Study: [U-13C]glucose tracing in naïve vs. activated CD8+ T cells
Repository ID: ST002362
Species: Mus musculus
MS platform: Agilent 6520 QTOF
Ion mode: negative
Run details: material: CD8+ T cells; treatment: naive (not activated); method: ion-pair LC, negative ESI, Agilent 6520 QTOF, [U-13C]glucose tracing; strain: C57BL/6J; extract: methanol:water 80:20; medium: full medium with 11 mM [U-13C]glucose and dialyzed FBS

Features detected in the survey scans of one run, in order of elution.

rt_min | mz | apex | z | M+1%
3.00 | 451.016 | 1.3e3 | - | -
3.00 | 489.017 | 1.2e3 | - | -
3.00 | 459.012 | 1.1e3 | - | -
3.01 | 385.006 | 1.4e3 | - | -
3.01 | 429.007 | 1.2e3 | - | -
3.01 | 315.008 | 1.1e3 | - | -
3.01 | 439.013 | 1.5e3 | - | -
3.01 | 333.008 | 1.3e3 | - | -
3.01 | 449.011 | 1.2e3 | - | -
3.01 | 159.009 | 1.1e3 | - | -
3.02 | 327.002 | 1.5e3 | - | -
3.02 | 389.008 | 1.4e3 | - | -
3.02 | 381.009 | 1.2e3 | - | -
3.02 | 353.047 | 2.9e3 | - | -
3.02 | 182.991 | 3.6e3 | - | -
3.02 | 339.004 | 1.6e3 | - | -
3.02 | 287.003 | 1.3e3 | - | -
3.02 | 465.018 | 1.2e3 | - | -
3.02 | 238.997 | 1.2e3 | - | -
3.02 | 495.020 | 1.1e3 | - | -
3.03 | 395.006 | 1.4e3 | - | -
3.03 | 505.015 | 1.2e3 | - | -
3.03 | 331.004 | 1.2e3 | - | -
3.03 | 321.005 | 1.5e3 | - | -
3.03 | 278.995 | 1.4e3 | - | -
3.03 | 401.018 | 1.2e3 | - | -
3.04 | 393.005 | 1.6e3 | - | -
3.04 | 313.005 | 1.2e3 | - | -
3.04 | 409.006 | 1.2e3 | - | -
3.05 | 218.996 | 1.5e3 | - | -
3.05 | 349.008 | 1.3e3 | - | -
3.05 | 381.004 | 1.4e3 | - | -
3.05 | 411.008 | 1.4e3 | - | -
3.06 | 407.005 | 1.3e3 | - | -
3.06 | 449.016 | 1.2e3 | - | -
3.06 | 363.010 | 1.2e3 | - | -
3.06 | 335.006 | 1.3e3 | - | -
3.06 | 303.009 | 1.1e3 | - | -
3.06 | 451.020 | 1.1e3 | - | -
3.07 | 218.992 | 1.5e3 | - | -
3.07 | 327.001 | 1.4e3 | - | -
3.07 | 303.004 | 1.1e3 | - | -
3.07 | 162.991 | 1.5e3 | - | -
3.07 | 329.000 | 1.4e3 | - | -
3.07 | 469.019 | 1.3e3 | - | -
3.07 | 283.005 | 1.4e3 | - | -
3.07 | 453.013 | 1.3e3 | - | -
3.08 | 281.001 | 1.4e3 | - | -
3.08 | 321.009 | 1.3e3 | - | -
3.08 | 471.016 | 1.3e3 | - | -
3.08 | 223.013 | 1.5e3 | - | -
3.08 | 333.007 | 1.4e3 | - | -
3.08 | 505.013 | 1.1e3 | - | -
3.09 | 218.995 | 1.3e3 | - | -
3.09 | 345.003 | 1.3e3 | - | -
3.09 | 234.998 | 1.1e3 | - | -
3.09 | 501.020 | 1.1e3 | - | -
3.09 | 378.999 | 1.6e3 | - | -
3.10 | 371.010 | 1.5e3 | - | -
3.10 | 407.010 | 1.2e3 | - | -
3.11 | 307.002 | 1.6e3 | - | -
3.11 | 425.013 | 1.3e3 | - | -
3.11 | 331.002 | 1.3e3 | - | -
3.11 | 247.002 | 1.4e3 | - | -
3.12 | 327.005 | 1.4e3 | - | -
3.12 | 353.039 | 1.9e3 | - | -
3.12 | 218.993 | 1.7e3 | - | -
3.12 | 223.010 | 1.2e3 | - | -
3.12 | 213.000 | 1.2e3 | - | -
3.13 | 359.002 | 1.6e3 | - | -
3.13 | 287.005 | 1.3e3 | - | -
3.13 | 429.014 | 1.1e3 | - | -
3.13 | 168.995 | 1.1e3 | - | -
3.13 | 267.116 | 1.4e3 | - | -
3.13 | 451.018 | 1.2e3 | - | -
3.13 | 147.028 | 1.1e3 | - | -
3.13 | 283.008 | 1.1e3 | - | -
3.14 | 369.006 | 1.4e3 | - | -
3.14 | 325.007 | 1.4e3 | - | -
3.14 | 345.008 | 1.3e3 | - | -
3.15 | 311.006 | 1.1e3 | - | -
3.15 | 292.999 | 1.3e3 | - | -
3.15 | 345.132 | 2.6e3 | - | -
3.15 | 393.007 | 1.7e3 | - | -
3.15 | 360.182 | 1.5e3 | 1 | 26
3.15 | 351.007 | 1.5e3 | - | -
3.15 | 397.011 | 1.4e3 | - | -
3.15 | 387.017 | 1.3e3 | - | -
3.16 | 194.104 | 2.3e3 | - | -
3.16 | 162.994 | 1.6e3 | - | -
3.16 | 389.011 | 1.3e3 | - | -
3.16 | 473.012 | 1.3e3 | - | -
3.17 | 287.000 | 1.5e3 | - | -
3.17 | 417.015 | 1.4e3 | - | -
3.17 | 333.012 | 1.2e3 | - | -
3.18 | 357.006 | 1.7e3 | - | -
3.18 | 186.000 | 1.4e3 | - | -
3.18 | 369.013 | 1.3e3 | - | -
3.18 | 256.999 | 1.4e3 | - | -
3.18 | 401.017 | 1.3e3 | - | -
3.18 | 349.005 | 1.1e3 | - | -
3.19 | 267.113 | 1.6e3 | - | -
3.19 | 283.008 | 1.1e3 | - | -
3.19 | 455.011 | 1.6e3 | - | -
3.19 | 449.012 | 1.1e3 | - | -
3.19 | 481.012 | 1.1e3 | - | -
3.20 | 385.011 | 1.4e3 | - | -
3.20 | 489.018 | 1.4e3 | - | -
3.20 | 223.014 | 1.4e3 | - | -
3.20 | 303.008 | 1.2e3 | - | -
3.20 | 407.007 | 1.2e3 | - | -
3.20 | 159.007 | 1.1e3 | - | -
3.20 | 192.997 | 1.1e3 | - | -
3.20 | 236.999 | 1.1e3 | - | -
3.20 | 264.997 | 1.8e3 | - | -
3.20 | 331.008 | 1.3e3 | - | -
3.20 | 311.004 | 1.2e3 | - | -
3.20 | 242.998 | 1.1e3 | - | -
3.21 | 230.997 | 1.3e3 | - | -
3.21 | 229.000 | 1.2e3 | - | -
3.21 | 371.015 | 1.3e3 | - | -
3.22 | 295.009 | 1.3e3 | - | -
3.22 | 335.010 | 1.3e3 | - | -
3.22 | 347.001 | 1.3e3 | - | -
3.22 | 411.006 | 1.3e3 | - | -
3.22 | 335.005 | 1.3e3 | - | -
3.22 | 285.005 | 1.3e3 | - | -
3.22 | 533.025 | 1.2e3 | - | -
3.22 | 323.011 | 2.2e3 | - | -
3.22 | 278.992 | 1.5e3 | - | -
3.22 | 212.998 | 1.4e3 | - | -
3.22 | 421.015 | 1.2e3 | - | -
3.22 | 283.011 | 1.1e3 | - | -
3.22 | 365.013 | 1.1e3 | - | -
3.23 | 329.000 | 1.7e3 | - | -
3.23 | 475.012 | 1.3e3 | - | -
3.23 | 253.002 | 1.1e3 | - | -
3.23 | 295.001 | 1.6e3 | - | -
3.23 | 393.010 | 1.6e3 | - | -
3.23 | 281.001 | 1.4e3 | - | -
3.24 | 439.019 | 1.3e3 | - | -
3.24 | 228.997 | 1.2e3 | - | -
3.24 | 361.002 | 2.4e3 | 1 | 15
3.24 | 305.014 | 1.5e3 | - | -
3.24 | 377.006 | 1.4e3 | - | -
3.24 | 395.011 | 1.3e3 | - | -
3.24 | 481.017 | 1.3e3 | - | -
3.24 | 391.006 | 1.9e3 | - | -
3.24 | 289.008 | 1.5e3 | - | -
3.24 | 429.015 | 1.3e3 | - | -
3.24 | 303.004 | 1.2e3 | - | -
3.25 | 453.018 | 1.7e3 | - | -
3.25 | 407.012 | 1.2e3 | - | -
3.25 | 533.025 | 1.2e3 | - | -
3.25 | 497.024 | 1.1e3 | - | -
3.25 | 431.012 | 1.5e3 | - | -
3.25 | 247.006 | 1.1e3 | - | -
3.26 | 264.997 | 1.9e3 | - | -
3.26 | 319.003 | 1.8e3 | - | -
3.26 | 251.003 | 1.4e3 | - | -
3.26 | 246.999 | 1.3e3 | - | -
3.26 | 234.997 | 1.2e3 | - | -
3.26 | 159.010 | 1.1e3 | - | -
3.26 | 365.018 | 1.3e3 | - | -
3.26 | 191.010 | 1.2e3 | - | -
3.26 | 461.019 | 1.1e3 | - | -
3.26 | 321.009 | 1.9e3 | - | -
3.26 | 383.015 | 1.4e3 | - | -
3.26 | 237.001 | 1.2e3 | - | -
3.27 | 263.003 | 1.3e3 | - | -
3.27 | 257.000 | 1.6e3 | - | -
3.27 | 395.006 | 1.5e3 | - | -
3.27 | 467.017 | 1.4e3 | - | -
3.27 | 403.013 | 1.4e3 | - | -
3.27 | 192.993 | 1.2e3 | - | -
3.28 | 333.013 | 1.7e3 | - | -
3.28 | 317.008 | 1.5e3 | - | -
3.28 | 191.008 | 1.2e3 | - | -
3.28 | 499.021 | 1.1e3 | - | -
3.28 | 371.007 | 1.6e3 | - | -
3.28 | 363.010 | 1.3e3 | - | -
3.28 | 501.025 | 1.1e3 | - | -
3.28 | 345.006 | 1.4e3 | - | -
3.28 | 313.006 | 1.3e3 | - | -
3.28 | 335.005 | 1.3e3 | - | -
3.28 | 221.001 | 1.1e3 | - | -
3.29 | 417.015 | 1.6e3 | - | -
3.29 | 283.006 | 1.3e3 | - | -
3.29 | 347.006 | 1.2e3 | - | -
3.29 | 515.025 | 1.1e3 | - | -
3.29 | 397.011 | 1.3e3 | - | -
3.29 | 267.002 | 1.2e3 | - | -
3.29 | 212.998 | 1.2e3 | - | -
3.30 | 162.995 | 1.6e3 | - | -
3.30 | 255.015 | 1.2e3 | - | -
3.30 | 459.011 | 1.2e3 | - | -
3.30 | 365.012 | 1.2e3 | - | -
3.30 | 423.010 | 1.8e3 | 1 | 18
3.30 | 329.002 | 1.7e3 | - | -
3.30 | 223.011 | 1.7e3 | - | -
3.30 | 239.000 | 1.3e3 | - | -
3.31 | 251.003 | 1.7e3 | - | -
3.31 | 339.008 | 2.0e3 | - | -
3.31 | 411.005 | 1.4e3 | - | -
3.31 | 271.011 | 1.2e3 | - | -
3.31 | 278.995 | 1.9e3 | - | -
3.31 | 265.002 | 1.8e3 | - | -
3.31 | 264.012 | 1.6e3 | - | -
3.31 | 299.006 | 1.4e3 | - | -
3.31 | 395.014 | 1.4e3 | - | -
3.31 | 247.002 | 1.4e3 | - | -
3.31 | 283.011 | 1.3e3 | - | -
3.31 | 429.010 | 1.2e3 | - | -
3.32 | 268.999 | 2.2e3 | - | -
3.32 | 385.013 | 1.5e3 | - | -
3.32 | 331.004 | 1.4e3 | - | -
3.32 | 191.009 | 1.4e3 | - | -
3.32 | 349.008 | 1.4e3 | - | -
3.32 | 117.003 | 1.4e3 | - | -
3.32 | 363.009 | 1.4e3 | - | -
3.33 | 343.006 | 2.7e3 | - | -
3.33 | 327.001 | 1.8e3 | - | -
3.33 | 186.000 | 1.7e3 | - | -
3.33 | 371.013 | 1.6e3 | - | -
3.33 | 483.022 | 1.3e3 | - | -
3.33 | 395.005 | 1.5e3 | - | -
3.33 | 381.007 | 1.3e3 | - | -
3.33 | 581.003 | 1.2e3 | - | -
3.33 | 497.028 | 1.1e3 | - | -
3.34 | 257.000 | 1.9e3 | - | -
3.34 | 397.011 | 1.5e3 | - | -
3.34 | 335.004 | 1.5e3 | - | -
3.34 | 361.003 | 2.4e3 | 1 | 15
3.34 | 439.015 | 1.7e3 | - | -
3.34 | 315.004 | 1.3e3 | - | -
3.34 | 463.022 | 1.2e3 | - | -
3.35 | 375.008 | 2.2e3 | - | -
3.35 | 411.010 | 1.6e3 | - | -
3.35 | 349.012 | 1.3e3 | - | -
3.35 | 429.014 | 1.2e3 | - | -
3.35 | 485.020 | 1.2e3 | - | -
3.35 | 278.996 | 1.5e3 | - | -
3.35 | 347.007 | 1.3e3 | - | -
3.35 | 509.023 | 1.2e3 | - | -
3.35 | 513.024 | 1.1e3 | - | -
3.35 | 293.004 | 1.1e3 | - | -
3.36 | 423.011 | 2.3e3 | - | -
3.37 | 349.006 | 1.4e3 | - | -
3.37 | 213.000 | 1.3e3 | - | -
3.37 | 353.015 | 2.0e3 | - | -
3.37 | 405.014 | 2.0e3 | - | -
3.37 | 229.000 | 1.4e3 | - | -
3.37 | 218.994 | 2.1e3 | - | -
3.37 | 257.001 | 1.8e3 | - | -
3.37 | 433.017 | 1.7e3 | - | -
3.37 | 127.003 | 1.3e3 | - | -
3.37 | 253.002 | 1.3e3 | - | -
3.37 | 92.995 | 1.1e3 | - | -
3.38 | 295.009 | 2.4e3 | - | -
3.38 | 225.000 | 2.1e3 | - | -
3.38 | 301.010 | 2.1e3 | - | -
3.38 | 321.010 | 1.8e3 | - | -
3.38 | 363.014 | 1.6e3 | - | -
3.38 | 397.013 | 1.4e3 | - | -
3.38 | 291.009 | 3.3e3 | - | -
3.38 | 273.017 | 2.1e3 | 1 | 15
3.38 | 315.005 | 1.7e3 | - | -
3.38 | 473.012 | 1.5e3 | - | -
3.39 | 391.009 | 2.1e3 | - | -
3.39 | 287.005 | 2.0e3 | - | -
3.39 | 235.001 | 1.3e3 | - | -
3.39 | 477.018 | 1.2e3 | - | -
3.39 | 515.023 | 1.2e3 | - | -
3.39 | 483.026 | 1.1e3 | - | -
3.39 | 276.999 | 3.5e3 | - | -
3.39 | 101.933 | 2.4e3 | - | -
3.39 | 409.009 | 2.0e3 | - | -
3.39 | 207.005 | 1.8e3 | - | -
3.39 | 281.001 | 1.8e3 | - | -
3.39 | 236.999 | 1.8e3 | - | -
3.39 | 487.019 | 1.7e3 | - | -
3.39 | 367.014 | 1.6e3 | - | -
3.39 | 150.999 | 1.6e3 | - | -
3.39 | 191.011 | 1.6e3 | - | -
3.39 | 383.014 | 1.5e3 | - | -
3.39 | 159.008 | 1.5e3 | - | -
3.39 | 427.016 | 1.4e3 | - | -
3.39 | 115.920 | 3.3e3 | - | -
3.39 | 279.061 | 3.3e3 | - | -
3.39 | 337.013 | 2.0e3 | - | -
3.39 | 327.004 | 2.0e3 | - | -
3.39 | 393.010 | 1.9e3 | - | -
3.39 | 389.011 | 1.7e3 | - | -
3.39 | 377.007 | 1.7e3 | - | -
3.39 | 365.015 | 1.5e3 | - | -
3.39 | 397.020 | 1.4e3 | - | -
3.39 | 186.996 | 1.3e3 | - | -
3.39 | 527.025 | 1.1e3 | - | -
3.40 | 309.004 | 3.2e3 | 1 | 10
3.40 | 333.009 | 1.7e3 | - | -
3.40 | 381.012 | 1.7e3 | - | -
3.40 | 481.010 | 1.7e3 | - | -
3.40 | 263.003 | 1.7e3 | - | -
3.40 | 521.026 | 1.4e3 | 1 | 22
3.40 | 507.026 | 1.1e3 | - | -
3.40 | 361.007 | 2.5e3 | - | -
3.40 | 375.006 | 2.0e3 | - | -
3.40 | 283.006 | 1.8e3 | - | -
3.40 | 451.019 | 1.5e3 | - | -
3.40 | 445.017 | 1.4e3 | - | -
3.40 | 271.008 | 1.3e3 | - | -
3.41 | 357.008 | 2.4e3 | - | -
3.41 | 369.008 | 1.9e3 | - | -
3.41 | 251.006 | 1.8e3 | - | -
3.41 | 313.008 | 1.8e3 | - | -
3.41 | 565.029 | 1.2e3 | - | -
3.41 | 241.008 | 3.1e3 | - | -
3.41 | 225.003 | 2.0e3 | - | -
3.41 | 375.008 | 1.9e3 | - | -
3.41 | 303.008 | 1.4e3 | - | -
3.41 | 395.010 | 1.6e3 | - | -
3.41 | 399.014 | 1.6e3 | - | -
3.41 | 407.011 | 1.6e3 | - | -
3.41 | 459.017 | 1.5e3 | - | -
3.41 | 315.011 | 1.4e3 | - | -
3.41 | 511.022 | 1.3e3 | - | -
3.41 | 535.027 | 1.1e3 | - | -
3.42 | 423.009 | 2.3e3 | - | -
3.42 | 417.014 | 2.0e3 | - | -
3.42 | 401.015 | 1.9e3 | - | -
3.42 | 431.013 | 1.8e3 | - | -
3.42 | 411.009 | 1.6e3 | - | -
3.42 | 447.021 | 1.4e3 | - | -
3.42 | 489.019 | 1.4e3 | - | -
3.42 | 525.024 | 1.1e3 | - | -
3.42 | 371.013 | 2.0e3 | - | -
3.42 | 441.010 | 1.6e3 | - | -
3.42 | 242.996 | 1.6e3 | - | -
3.42 | 142.994 | 1.4e3 | - | -
3.43 | 341.008 | 3.0e3 | - | -
3.43 | 367.009 | 1.8e3 | - | -
3.43 | 455.016 | 1.8e3 | - | -
3.43 | 435.015 | 1.7e3 | - | -
3.43 | 293.000 | 1.5e3 | - | -
3.43 | 261.000 | 1.2e3 | - | -
3.43 | 529.025 | 1.2e3 | - | -
3.44 | 445.020 | 1.5e3 | - | -
3.44 | 531.010 | 1.4e3 | - | -
3.44 | 220.999 | 1.3e3 | - | -
3.44 | 507.018 | 1.2e3 | - | -
3.44 | 339.009 | 2.5e3 | - | -
3.44 | 269.000 | 2.5e3 | - | -
3.44 | 251.004 | 1.6e3 | - | -
3.44 | 547.023 | 1.1e3 | - | -
3.44 | 327.006 | 2.0e3 | - | -
3.44 | 223.008 | 1.5e3 | - | -
3.44 | 493.019 | 1.3e3 | - | -
3.44 | 175.003 | 1.1e3 | - | -
3.45 | 307.006 | 2.6e3 | - | -
3.45 | 391.007 | 2.5e3 | - | -
3.45 | 347.004 | 1.5e3 | - | -
3.45 | 425.011 | 1.4e3 | - | -
3.45 | 503.022 | 1.3e3 | - | -
3.45 | 317.005 | 1.8e3 | - | -
3.45 | 385.011 | 1.8e3 | - | -
3.45 | 175.003 | 1.5e3 | - | -
3.45 | 168.996 | 1.5e3 | - | -
3.45 | 365.011 | 1.5e3 | 1 | 25
3.45 | 98.939 | 1.2e3 | - | -
3.46 | 345.009 | 1.6e3 | - | -
3.46 | 262.999 | 1.6e3 | - | -
3.46 | 100.999 | 1.4e3 | - | -
3.46 | 491.019 | 1.4e3 | - | -
3.46 | 503.016 | 1.1e3 | - | -
3.46 | 307.005 | 2.5e3 | - | -
3.46 | 337.013 | 2.1e3 | - | -
3.46 | 403.015 | 1.8e3 | - | -
3.46 | 289.011 | 2.1e3 | - | -
3.46 | 347.010 | 1.7e3 | - | -
3.46 | 453.015 | 1.7e3 | - | -
3.46 | 283.004 | 1.6e3 | - | -
3.46 | 264.012 | 1.5e3 | - | -
3.46 | 523.018 | 1.1e3 | - | -
3.47 | 355.013 | 2.6e3 | - | -
3.47 | 218.995 | 2.5e3 | - | -
3.47 | 423.016 | 2.2e3 | - | -
3.47 | 321.010 | 2.1e3 | - | -
3.47 | 281.004 | 1.9e3 | - | -
3.47 | 395.012 | 1.7e3 | - | -
3.47 | 210.998 | 1.3e3 | - | -
3.47 | 547.031 | 1.2e3 | - | -
3.47 | 437.018 | 2.1e3 | - | -
3.47 | 399.017 | 2.0e3 | - | -
3.47 | 489.024 | 1.4e3 | - | -
3.48 | 451.016 | 2.1e3 | - | -
3.48 | 230.998 | 2.0e3 | - | -
3.48 | 315.004 | 1.5e3 | - | -
3.48 | 239.002 | 1.5e3 | - | -
3.48 | 513.020 | 1.2e3 | - | -
3.48 | 563.025 | 1.2e3 | - | -
